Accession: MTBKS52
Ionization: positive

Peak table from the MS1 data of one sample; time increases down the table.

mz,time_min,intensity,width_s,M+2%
148.474,17.97,1.0e1,3,-
256.893,17.98,4.2e1,4,-
512.832,17.98,3.8e1,4,-
494.816,17.98,3.1e1,8,-
126.957,17.98,2.4e1,5,-
158.003,17.98,1.9e1,4,-
275.894,17.99,5.5e1,3,-
117.938,17.99,3.1e1,9,-
122.963,17.99,8.1e0,4,-
115.971,17.99,4.2e1,4,-
494.810,17.99,2.9e1,6,-
239.890,17.99,1.3e1,3,-
523.711,17.99,1.1e1,5,-
186.426,17.99,8.1e0,6,-
180.988,18.00,1.6e1,8,-
127.457,18.00,1.6e1,11,-
480.725,18.01,3.1e1,6,-
131.936,18.01,1.9e1,4,-
509.730,18.01,1.7e1,5,-
238.377,18.01,1.5e1,5,-
165.988,18.01,1.2e1,4,-
141.853,18.01,7.8e0,6,-
471.772,18.02,1.0e1,4,-
328.906,18.02,8.1e0,4,-
156.970,18.03,4.9e1,8,-
183.986,18.03,3.5e1,6,-
318.800,18.03,3.1e1,3,-
406.799,18.03,2.3e1,8,-
136.464,18.03,1.9e1,6,-
640.654,18.03,7.1e0,3,-
513.808,18.04,1.4e1,2,-
218.881,18.04,9.1e0,4,-
364.799,18.05,1.1e1,5,-
380.803,18.05,9.1e0,8,-
223.987,18.05,7.1e0,3,-
420.799,18.06,1.4e1,4,-
109.021,18.06,1.4e1,6,-
112.961,18.07,5.1e1,4,-
187.967,18.07,1.2e1,7,-
304.895,18.08,4.3e1,3,-
144.982,18.08,2.1e1,4,-
140.998,18.08,1.5e1,7,-
321.890,18.08,7.1e0,4,-
115.967,18.09,3.8e1,8,-
305.897,18.09,2.3e1,3,-
148.971,18.09,1.4e1,6,-
404.810,18.09,9.2e0,4,-
273.898,18.09,8.1e0,4,-
480.718,18.10,3.3e1,6,-
597.644,18.10,1.6e1,4,-
108.962,18.10,1.4e1,10,-
318.795,18.11,2.7e1,5,-
509.722,18.11,2.6e1,7,-
512.821,18.11,1.9e1,7,-
156.001,18.11,1.8e1,3,-
271.898,18.11,9.8e0,3,-
273.891,18.12,7.1e0,4,-
145.934,18.13,3.8e1,6,-
409.793,18.13,1.1e1,4,-
115.970,18.14,4.2e1,7,-
275.892,18.14,3.4e1,3,-
318.801,18.15,3.2e1,5,-
146.976,18.15,1.2e1,3,-
112.958,18.16,3.2e1,11,-
256.894,18.16,2.6e1,2,-
126.969,18.16,1.7e1,4,-
101.967,18.16,9.1e0,3,-
263.871,18.17,5.0e1,18,-
305.902,18.17,2.4e1,5,-
361.799,18.17,2.2e1,3,-
406.801,18.17,1.8e1,6,-
481.726,18.17,1.3e1,9,-
151.950,18.17,7.1e0,5,-
100.511,18.18,2.0e1,12,-
102.093,18.19,1.4e1,4,-
144.982,18.20,1.3e1,3,-
410.792,18.20,1.0e1,5,-
117.939,18.21,2.8e1,7,-
276.901,18.21,2.7e1,4,-
100.938,18.21,9.7e0,3,-
143.963,18.21,4.4e1,12,-
184.982,18.21,2.5e1,4,-
156.978,18.21,2.0e1,2,-
193.931,18.22,1.4e1,5,-
147.967,18.22,1.3e1,6,-
185.982,18.23,2.3e1,5,-
276.908,18.23,2.2e1,5,-
259.883,18.24,3.4e1,5,-
218.868,18.25,1.4e1,9,-
124.957,18.25,8.1e0,3,-
156.968,18.27,1.5e1,3,-
139.023,18.27,9.9e0,7,-
145.949,18.27,3.7e1,7,-
408.797,18.27,3.7e1,10,-
303.890,18.27,2.4e1,7,-
248.867,18.27,1.2e1,5,-
109.021,18.27,8.1e0,2,-
100.509,18.28,1.8e1,10,-
115.971,18.30,2.5e1,5,-
305.903,18.30,1.9e1,4,-
